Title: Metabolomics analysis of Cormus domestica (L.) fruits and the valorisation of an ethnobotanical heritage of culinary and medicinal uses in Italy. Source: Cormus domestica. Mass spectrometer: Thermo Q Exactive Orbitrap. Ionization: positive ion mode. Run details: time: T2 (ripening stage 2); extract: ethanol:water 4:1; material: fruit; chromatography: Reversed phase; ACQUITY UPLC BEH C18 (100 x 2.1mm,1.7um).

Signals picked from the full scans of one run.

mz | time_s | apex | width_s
227.1277 | 236 | 4.3e6 | 3
280.9954 | 236 | 1.7e6 | 11
135.9817 | 236 | 1.6e6 | 153
253.1044 | 236 | 1.4e6 | 4
219.0264 | 236 | 1.2e6 | 21
285.1307 | 236 | 1.3e6 | 6
295.1151 | 237 | 1.5e6 | 4
288.1804 | 237 | 1.1e6 | 8
281.1471 | 237 | 1.8e6 | 3
304.2117 | 237 | 1.3e6 | 3
290.1597 | 237 | 1.2e6 | 3
165.0519 | 237 | 1.1e6 | 2
125.0596 | 237 | 1.9e6 | 4
318.1910 | 237 | 1.3e6 | 3
353.0865 | 238 | 3.5e6 | 3
181.0494 | 238 | 3.1e6 | 3
135.0439 | 238 | 3.1e6 | 3
375.0684 | 238 | 1.8e6 | 4
731.1791 | 238 | 1.7e6 | 2
439.0545 | 238 | 1.6e6 | 3
333.1154 | 238 | 1.5e6 | 3
165.0909 | 238 | 1.5e6 | 4
365.0839 | 238 | 1.2e6 | 3
393.0580 | 238 | 1.1e6 | 3
196.0942 | 238 | 4.7e6 | 3
387.1623 | 238 | 4.3e6 | 3
362.1806 | 238 | 3.9e6 | 3
357.1517 | 238 | 1.7e6 | 3
156.1018 | 238 | 1.4e6 | 3
174.1123 | 238 | 1.3e6 | 3
239.0888 | 239 | 2.1e6 | 3
365.0633 | 239 | 1.6e6 | 3
165.0545 | 240 | 4.5e6 | 3
347.1335 | 240 | 4.0e6 | 3
147.0439 | 240 | 3.8e6 | 3
179.0702 | 240 | 3.3e6 | 3
323.1100 | 240 | 2.8e6 | 3
116.9858 | 240 | 1.0e7 | 2
369.1154 | 240 | 4.5e6 | 3
143.0337 | 240 | 2.4e6 | 3
305.1570 | 240 | 6.3e6 | 3
115.0389 | 240 | 3.2e6 | 5
300.2016 | 240 | 2.4e6 | 3
319.1363 | 240 | 1.8e6 | 4
283.1750 | 240 | 1.7e6 | 3
328.2328 | 240 | 1.1e6 | 3
281.0995 | 241 | 2.4e6 | 3
496.1213 | 241 | 2.0e6 | 3
124.0756 | 241 | 1.8e6 | 3
433.1679 | 241 | 1.2e6 | 4
248.5598 | 241 | 2.2e6 | 3
267.1202 | 241 | 1.0e7 | 3
262.1648 | 241 | 2.5e6 | 8
290.1961 | 242 | 5.2e6 | 3
245.1382 | 242 | 2.2e6 | 3
471.1262 | 242 | 1.7e6 | 3
360.1649 | 242 | 1.4e6 | 3
365.1205 | 242 | 4.6e6 | 3
163.0752 | 242 | 2.7e6 | 3
131.0490 | 242 | 1.9e6 | 3
371.1674 | 243 | 1.8e6 | 4
395.1310 | 243 | 5.2e6 | 3
193.0860 | 243 | 1.8e6 | 2
195.0989 | 243 | 2.1e6 | 4
273.1670 | 243 | 1.4e6 | 3
127.0752 | 243 | 1.2e6 | 9
214.0857 | 244 | 5.5e6 | 3
195.0652 | 244 | 4.3e6 | 3
271.1514 | 244 | 3.0e6 | 3
453.1001 | 244 | 2.7e6 | 3
357.1178 | 244 | 1.7e6 | 3
253.0946 | 244 | 1.6e6 | 3
448.1448 | 244 | 1.2e6 | 3
269.1358 | 244 | 1.1e6 | 6
307.0924 | 244 | 3.2e6 | 3
223.0938 | 244 | 1.5e6 | 3
387.1623 | 244 | 1.4e6 | 4
317.1206 | 244 | 1.2e6 | 3
329.0743 | 244 | 1.2e6 | 3
188.0705 | 244 | 1.2e6 | 3
199.0939 | 244 | 7.5e6 | 3
409.1103 | 244 | 5.7e6 | 3
225.0757 | 244 | 3.6e6 | 3
115.0389 | 244 | 3.1e6 | 3
143.0338 | 244 | 2.7e6 | 12
207.0652 | 244 | 2.3e6 | 3
404.1549 | 244 | 1.5e6 | 3
131.0702 | 244 | 1.2e6 | 4
177.1120 | 244 | 1.2e6 | 3
547.1444 | 244 | 1.1e6 | 3
209.1144 | 245 | 1.2e6 | 3
343.1362 | 245 | 3.2e6 | 3
281.1359 | 245 | 3.6e6 | 2
309.1307 | 245 | 2.2e6 | 6
229.1408 | 245 | 2.0e6 | 3
304.2118 | 245 | 1.3e6 | 3
237.1095 | 246 | 1.3e6 | 3
115.0389 | 247 | 3.3e6 | 9
324.1053 | 247 | 2.8e6 | 3
183.0987 | 247 | 2.0e6 | 3
336.2379 | 247 | 1.3e6 | 4
117.0909 | 247 | 2.0e6 | 3
302.1233 | 247 | 1.9e6 | 3
143.1066 | 247 | 1.1e6 | 4
501.1576 | 247 | 3.4e6 | 3
329.1569 | 247 | 2.5e6 | 5
327.1413 | 247 | 1.9e6 | 3
185.0808 | 247 | 1.7e6 | 3
317.1570 | 247 | 1.5e6 | 7
313.1620 | 248 | 8.0e6 | 4
381.1154 | 248 | 4.1e6 | 3
291.1802 | 248 | 1.8e6 | 3
391.1572 | 248 | 4.3e6 | 3
376.1600 | 248 | 2.3e6 | 3
167.0703 | 248 | 1.8e6 | 3
386.2019 | 248 | 1.6e6 | 3
185.1146 | 248 | 5.9e6 | 3
288.1804 | 249 | 1.9e6 | 3
173.0287 | 249 | 4.9e6 | 157
260.1492 | 249 | 1.6e6 | 3
147.0439 | 249 | 1.1e6 | 5
307.0787 | 250 | 6.8e6 | 3
265.1045 | 250 | 2.8e6 | 3
341.1570 | 250 | 2.3e6 | 3
312.1651 | 250 | 1.7e6 | 3
317.1206 | 250 | 4.1e6 | 3
209.1145 | 250 | 2.4e6 | 4
393.2469 | 250 | 1.4e6 | 2
171.0986 | 250 | 1.2e6 | 17
359.1675 | 250 | 1.1e6 | 3
214.1435 | 250 | 3.6e6 | 3
109.0647 | 251 | 9.7e6 | 3
123.0803 | 251 | 3.5e6 | 4
186.1124 | 251 | 2.3e6 | 3
307.0923 | 251 | 3.0e6 | 3
295.1151 | 251 | 2.1e6 | 3
329.0743 | 251 | 1.3e6 | 3
290.1961 | 251 | 5.3e6 | 3
262.1648 | 251 | 2.0e6 | 3
385.2807 | 252 | 2.9e6 | 3
395.0947 | 252 | 2.1e6 | 3
390.1393 | 252 | 1.4e6 | 2
153.0909 | 252 | 1.0e7 | 3
171.1016 | 252 | 8.7e6 | 3
188.1280 | 252 | 5.1e6 | 3
125.0960 | 252 | 4.1e6 | 3
271.1151 | 252 | 1.8e6 | 4
185.1146 | 252 | 8.6e6 | 3
216.1593 | 252 | 7.8e6 | 3
109.1011 | 252 | 4.4e6 | 3
269.0655 | 252 | 2.9e6 | 3
339.2753 | 252 | 2.8e6 | 2
181.0494 | 252 | 2.7e6 | 3
127.1116 | 252 | 1.7e6 | 3
127.0752 | 252 | 1.7e6 | 12
353.0178 | 252 | 1.6e6 | 3
135.0439 | 252 | 1.6e6 | 4
177.0545 | 252 | 1.5e6 | 5
289.0318 | 253 | 2.3e6 | 3
225.1093 | 253 | 1.8e6 | 4
209.0781 | 253 | 1.6e6 | 6
284.0764 | 253 | 1.1e6 | 3
281.0995 | 253 | 1.1e6 | 4
183.0624 | 253 | 1.1e6 | 3
141.0908 | 253 | 2.0e6 | 4
234.1698 | 253 | 1.9e6 | 3
211.0939 | 254 | 1.0e7 | 3
293.0994 | 254 | 3.6e6 | 3
167.0704 | 254 | 1.1e6 | 6
273.1307 | 254 | 2.5e6 | 3
387.1623 | 254 | 2.1e6 | 4
505.0949 | 254 | 1.4e6 | 3
288.1440 | 254 | 1.2e6 | 3
213.1121 | 255 | 1.9e6 | 3
397.1467 | 255 | 4.1e6 | 3
297.1308 | 255 | 1.9e6 | 3
265.1045 | 255 | 1.6e6 | 4
291.0862 | 255 | 1.5e6 | 3
169.1222 | 255 | 5.6e6 | 3
151.1116 | 255 | 2.7e6 | 3
250.2011 | 255 | 2.3e6 | 2
597.1812 | 255 | 1.4e6 | 2
431.2613 | 255 | 1.3e6 | 2
207.0626 | 255 | 1.2e6 | 3
205.1433 | 256 | 2.8e6 | 3
157.1222 | 256 | 1.4e6 | 3
318.0948 | 256 | 9.8e6 | 3
313.1393 | 256 | 5.9e6 | 3
317.1206 | 256 | 3.7e6 | 3
306.1910 | 256 | 2.5e6 | 3
312.1651 | 256 | 2.0e6 | 3
278.1598 | 256 | 1.5e6 | 3
283.1152 | 257 | 5.3e6 | 3
371.1674 | 257 | 2.7e6 | 3
123.0439 | 257 | 6.5e6 | 3
360.1651 | 257 | 5.6e6 | 3
163.0752 | 257 | 3.0e6 | 3
165.0910 | 257 | 1.4e6 | 4
318.1910 | 258 | 2.9e6 | 2
195.0987 | 258 | 1.2e6 | 4
295.1152 | 258 | 6.7e6 | 3
366.2361 | 258 | 2.6e6 | 3
143.0338 | 258 | 2.5e6 | 9
290.1597 | 258 | 2.4e6 | 3
357.1518 | 258 | 1.2e6 | 3
253.1408 | 259 | 2.0e6 | 3
297.1672 | 259 | 2.0e6 | 3
239.1251 | 259 | 1.5e6 | 3
451.1232 | 259 | 1.9e6 | 3
473.1052 | 259 | 8.8e6 | 3
153.0909 | 259 | 7.0e6 | 3
216.1593 | 259 | 5.4e6 | 3
171.1016 | 259 | 5.3e6 | 2
125.0960 | 259 | 4.0e6 | 3
271.0599 | 259 | 3.9e6 | 3
188.1280 | 259 | 3.0e6 | 3
395.0947 | 259 | 1.3e6 | 3
235.0938 | 259 | 1.3e6 | 3
390.1393 | 259 | 1.2e6 | 3
243.0650 | 259 | 1.1e6 | 3
225.1094 | 259 | 4.3e6 | 3
115.0388 | 259 | 3.1e6 | 3
195.0652 | 259 | 2.5e6 | 4
155.0702 | 259 | 1.7e6 | 3
185.1174 | 259 | 1.3e6 | 5
220.1542 | 259 | 1.2e6 | 3
481.0951 | 259 | 1.2e6 | 3
127.0752 | 260 | 1.9e6 | 12
219.0626 | 260 | 1.2e6 | 3
199.0938 | 260 | 2.3e6 | 3
403.1573 | 260 | 1.6e6 | 3
129.0909 | 260 | 1.6e6 | 11
229.1043 | 260 | 1.3e6 | 3
369.1518 | 260 | 1.1e6 | 4
265.1045 | 261 | 2.7e6 | 4
277.1523 | 261 | 1.8e6 | 3
331.1361 | 261 | 1.4e6 | 3
255.1701 | 261 | 1.3e6 | 3
283.1152 | 261 | 4.9e6 | 3
309.1308 | 261 | 2.2e6 | 5
306.1911 | 261 | 1.7e6 | 3
377.1417 | 261 | 1.3e6 | 6
288.1805 | 261 | 1.3e6 | 4
260.1492 | 261 | 1.2e6 | 3
187.1328 | 262 | 9.5e6 | 3
271.1151 | 262 | 4.0e6 | 3
115.0389 | 262 | 3.0e6 | 3
351.1413 | 262 | 2.4e6 | 3
185.0809 | 262 | 1.7e6 | 3
346.1859 | 262 | 1.2e6 | 3
349.1833 | 262 | 5.3e6 | 3
153.0545 | 262 | 4.2e6 | 3
344.2278 | 262 | 4.2e6 | 3
318.1911 | 262 | 3.6e6 | 3
290.1598 | 262 | 3.6e6 | 3
379.0999 | 262 | 1.8e6 | 3
327.2013 | 262 | 1.4e6 | 3
374.1445 | 262 | 1.3e6 | 3
250.2012 | 262 | 1.3e6 | 3
358.2070 | 262 | 1.1e6 | 4
281.1359 | 262 | 3.9e6 | 3
169.0496 | 262 | 2.0e6 | 3
363.1624 | 262 | 1.7e6 | 4
331.1023 | 262 | 1.4e6 | 3
304.2119 | 262 | 1.3e6 | 3
273.1322 | 263 | 1.6e6 | 5
137.0596 | 263 | 2.8e6 | 4
165.0910 | 263 | 2.7e6 | 4
143.0338 | 263 | 2.3e6 | 4
436.2176 | 263 | 4.7e6 | 3
163.0388 | 263 | 4.3e6 | 4
183.1015 | 263 | 3.8e6 | 11
276.1806 | 263 | 1.5e6 | 4
239.0888 | 264 | 2.7e6 | 6
377.0842 | 264 | 1.9e6 | 3
234.1335 | 264 | 1.4e6 | 5
253.1045 | 264 | 3.0e6 | 5
262.1649 | 264 | 2.9e6 | 3
245.1382 | 264 | 2.2e6 | 3
289.0706 | 264 | 1.3e6 | 3
169.0859 | 265 | 6.7e6 | 3
290.1962 | 265 | 6.4e6 | 3
109.1011 | 265 | 4.1e6 | 3
127.1116 | 265 | 4.1e6 | 3
145.1222 | 265 | 3.7e6 | 3
470.3699 | 265 | 2.9e6 | 3
492.3518 | 265 | 1.8e6 | 3
322.1737 | 265 | 1.3e6 | 3
195.0987 | 265 | 1.3e6 | 4
337.0916 | 266 | 4.1e6 | 3
359.0736 | 266 | 3.0e6 | 2
354.1182 | 266 | 1.9e6 | 3
158.0963 | 266 | 3.4e6 | 3
355.1023 | 266 | 2.3e6 | 3
214.0859 | 266 | 1.4e6 | 2
269.1359 | 267 | 8.6e6 | 3
361.0893 | 267 | 1.4e6 | 3
131.0702 | 267 | 1.1e6 | 18
292.2117 | 267 | 1.7e6 | 3
143.1066 | 267 | 1.2e6 | 6
147.0439 | 267 | 3.1e6 | 3
143.0338 | 267 | 2.3e6 | 2
325.1732 | 267 | 2.2e6 | 4
293.1472 | 267 | 1.8e6 | 4
431.1887 | 267 | 1.1e6 | 3
605.2202 | 267 | 2.7e6 | 2
249.1120 | 267 | 2.1e6 | 2
339.1073 | 267 | 1.6e6 | 3
115.0389 | 268 | 3.5e6 | 5
487.1121 | 268 | 1.6e6 | 3
827.2942 | 268 | 1.2e6 | 2
227.1252 | 268 | 8.5e6 | 3
373.1832 | 268 | 6.6e6 | 3
441.1156 | 268 | 2.5e6 | 3
228.1593 | 268 | 1.8e6 | 3
229.0971 | 268 | 1.4e6 | 3
313.1621 | 268 | 1.4e6 | 3
221.0569 | 268 | 1.1e6 | 3
205.0833 | 268 | 3.1e6 | 3
165.0910 | 268 | 2.3e6 | 3
153.1273 | 268 | 1.7e6 | 4
387.1624 | 269 | 1.9e6 | 4
346.1496 | 269 | 6.6e6 | 3
225.1094 | 269 | 2.5e6 | 4
351.1049 | 269 | 9.2e6 | 3
185.1173 | 269 | 1.7e6 | 5
415.1937 | 270 | 2.7e6 | 2
299.1829 | 270 | 1.4e6 | 3
211.0938 | 270 | 4.8e6 | 3
155.1065 | 270 | 2.0e6 | 5
341.1570 | 270 | 1.9e6 | 3
411.1623 | 270 | 1.8e6 | 3
403.1574 | 270 | 1.2e6 | 3
329.1569 | 270 | 4.9e6 | 3
281.0995 | 270 | 2.4e6 | 3
430.2281 | 270 | 1.5e6 | 3
293.1365 | 270 | 1.1e6 | 7
435.1835 | 271 | 3.4e6 | 2
183.0625 | 272 | 1.8e6 | 3
367.1961 | 272 | 1.2e6 | 3
264.1957 | 272 | 4.0e6 | 2
125.0388 | 272 | 3.4e6 | 202
371.1674 | 272 | 2.8e6 | 4
115.0389 | 272 | 2.6e6 | 2
367.1362 | 272 | 1.8e6 | 3
291.1202 | 272 | 1.8e6 | 3
123.0439 | 272 | 1.7e6 | 4
197.1174 | 272 | 1.3e6 | 4
193.0495 | 273 | 3.3e6 | 3
397.1467 | 273 | 1.7e6 | 3
213.1122 | 273 | 1.1e6 | 3
337.0917 | 273 | 3.1e6 | 3
233.0419 | 273 | 2.5e6 | 3
163.0388 | 273 | 2.2e6 | 3
359.0735 | 273 | 2.1e6 | 3
228.0864 | 273 | 1.6e6 | 3
185.1143 | 273 | 4.9e6 | 3
294.1911 | 273 | 3.2e6 | 3
127.1116 | 273 | 2.6e6 | 3
287.0891 | 273 | 1.5e6 | 3
145.1222 | 273 | 1.2e6 | 3
521.2203 | 274 | 3.6e6 | 2
115.0389 | 274 | 2.7e6 | 3
153.1273 | 274 | 9.3e6 | 3
261.1121 | 274 | 6.8e6 | 3
319.1151 | 274 | 3.7e6 | 3
115.0753 | 274 | 2.6e6 | 7
340.2593 | 274 | 2.3e6 | 3
299.0891 | 274 | 1.5e6 | 4
314.1595 | 274 | 1.2e6 | 3
217.1221 | 274 | 1.2e6 | 3
362.2412 | 275 | 3.9e6 | 3
278.1598 | 275 | 2.9e6 | 4
306.1910 | 275 | 4.3e6 | 5
196.0027 | 275 | 2.6e6 | 190
487.2512 | 275 | 1.5e6 | 2
219.1015 | 275 | 1.2e6 | 3
257.1721 | 276 | 2.0e6 | 3
469.1679 | 276 | 1.7e6 | 3
385.1467 | 276 | 2.1e6 | 5
185.1173 | 276 | 1.8e6 | 6
201.1121 | 276 | 1.5e6 | 4
207.0990 | 276 | 3.8e6 | 13
279.1213 | 276 | 2.5e6 | 5
285.1309 | 276 | 1.2e6 | 3
146.1538 | 277 | 7.1e6 | 3
115.0389 | 277 | 2.7e6 | 3
297.1308 | 277 | 2.1e6 | 3
128.1432 | 277 | 1.1e6 | 5
143.0338 | 277 | 2.4e6 | 3
265.1409 | 277 | 1.0e6 | 3
345.1519 | 277 | 2.5e6 | 3
269.1358 | 278 | 7.0e6 | 3
295.1152 | 278 | 4.6e6 | 3
215.1251 | 278 | 3.7e6 | 17
292.2118 | 278 | 1.6e6 | 2
299.1829 | 278 | 1.1e6 | 15
407.2627 | 278 | 3.1e6 | 3
318.1911 | 278 | 1.9e6 | 2
290.1597 | 278 | 1.8e6 | 2
